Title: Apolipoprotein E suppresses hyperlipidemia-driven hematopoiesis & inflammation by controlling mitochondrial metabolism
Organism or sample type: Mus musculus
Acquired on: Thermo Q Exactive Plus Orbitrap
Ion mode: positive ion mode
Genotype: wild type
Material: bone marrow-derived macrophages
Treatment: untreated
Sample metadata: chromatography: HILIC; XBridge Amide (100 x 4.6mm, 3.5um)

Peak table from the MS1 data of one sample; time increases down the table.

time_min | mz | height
4.33 | 118.0862 | 1.2e6
4.33 | 143.0815 | 9.4e5
4.33 | 74.0964 | 8.1e5
4.33 | 246.1698 | 7.7e5
4.33 | 230.1749 | 4.8e5
4.33 | 252.1594 | 4.7e5
4.33 | 159.1128 | 4.5e5
4.33 | 326.2169 | 4.0e5
4.33 | 282.1908 | 3.6e5
4.33 | 238.1648 | 3.1e5
4.33 | 370.2430 | 3.0e5
4.33 | 174.1123 | 3.0e5
4.33 | 190.9572 | 2.3e5
4.33 | 188.9575 | 2.2e5
4.33 | 278.1055 | 2.1e5
4.33 | 414.2693 | 1.9e5
4.33 | 148.9933 | 1.8e5
4.33 | 276.1803 | 1.7e5
4.33 | 195.1372 | 1.7e5
4.33 | 84.0574 | 1.5e5
4.33 | 342.2117 | 1.5e5
4.33 | 768.5862 | 1.5e5
4.33 | 399.2499 | 1.4e5
4.33 | 199.1488 | 1.3e5
4.33 | 293.1148 | 1.3e5
4.33 | 114.0662 | 1.3e5
4.33 | 254.1596 | 1.2e5
4.33 | 331.1858 | 1.1e5
4.33 | 60.0640 | 1.1e5
4.33 | 280.1752 | 1.1e5
4.33 | 250.1648 | 1.1e5
4.33 | 188.0916 | 9.6e4
4.33 | 252.1443 | 9.5e4
4.33 | 243.1229 | 9.5e4
4.33 | 394.2888 | 8.7e4
4.33 | 194.1387 | 8.5e4
4.33 | 245.1381 | 8.5e4
4.33 | 139.0502 | 8.4e4
4.33 | 213.1121 | 8.3e4
4.33 | 334.1856 | 8.2e4
4.33 | 226.0475 | 8.2e4
4.33 | 343.2223 | 8.1e4
4.33 | 195.1526 | 7.7e4
4.33 | 189.1232 | 7.3e4
4.33 | 162.1123 | 6.0e4
4.36 | 255.1589 | 2.0e5
4.36 | 129.1022 | 1.5e5
4.36 | 225.1484 | 1.5e5
4.36 | 145.9854 | 1.4e5
4.36 | 246.1335 | 1.1e5
4.36 | 168.1304 | 8.2e4
4.39 | 201.1344 | 2.7e5
4.39 | 97.0760 | 1.7e5
4.39 | 312.1552 | 1.7e5
4.39 | 271.1539 | 1.1e5
4.39 | 395.1947 | 1.1e5
4.39 | 227.1276 | 1.1e5
4.39 | 126.0661 | 1.0e5
4.39 | 381.1680 | 1.0e5
4.39 | 201.1482 | 9.8e4
4.39 | 107.0702 | 9.8e4
4.39 | 193.1223 | 9.3e4
4.39 | 318.2271 | 8.5e4
4.39 | 302.1596 | 8.2e4
4.39 | 187.9993 | 7.8e4
4.39 | 136.0968 | 7.3e4
4.39 | 259.1541 | 7.1e4
4.39 | 186.1123 | 6.9e4
4.39 | 243.9276 | 6.6e4
4.42 | 90.0550 | 1.2e6
4.42 | 130.0862 | 9.9e5
4.42 | 116.0706 | 9.7e5
4.42 | 169.1262 | 6.8e5
4.42 | 131.1179 | 6.8e5
4.42 | 262.1648 | 5.9e5
4.42 | 274.1647 | 2.6e5
4.42 | 288.1803 | 2.4e5
4.42 | 341.8172 | 2.4e5
4.42 | 72.0808 | 2.3e5
4.42 | 125.0709 | 1.9e5
4.42 | 185.1171 | 1.6e5
4.42 | 166.0863 | 1.3e5
4.42 | 151.0914 | 1.1e5
4.42 | 102.0913 | 8.9e4
4.42 | 272.1702 | 8.5e4
4.42 | 294.1725 | 8.5e4
4.42 | 199.1330 | 7.8e4
4.42 | 119.0896 | 7.3e4
4.42 | 168.1156 | 7.1e4
4.45 | 186.0580 | 1.3e6
4.45 | 247.1665 | 8.7e5
4.45 | 240.8660 | 6.1e5
4.45 | 229.1433 | 5.4e5
4.45 | 224.1855 | 4.9e5
4.45 | 207.1590 | 4.2e5
4.45 | 253.0836 | 3.1e5
4.45 | 211.1327 | 2.8e5
4.45 | 227.1639 | 2.3e5
4.45 | 158.1539 | 2.2e5
4.45 | 445.2326 | 2.1e5
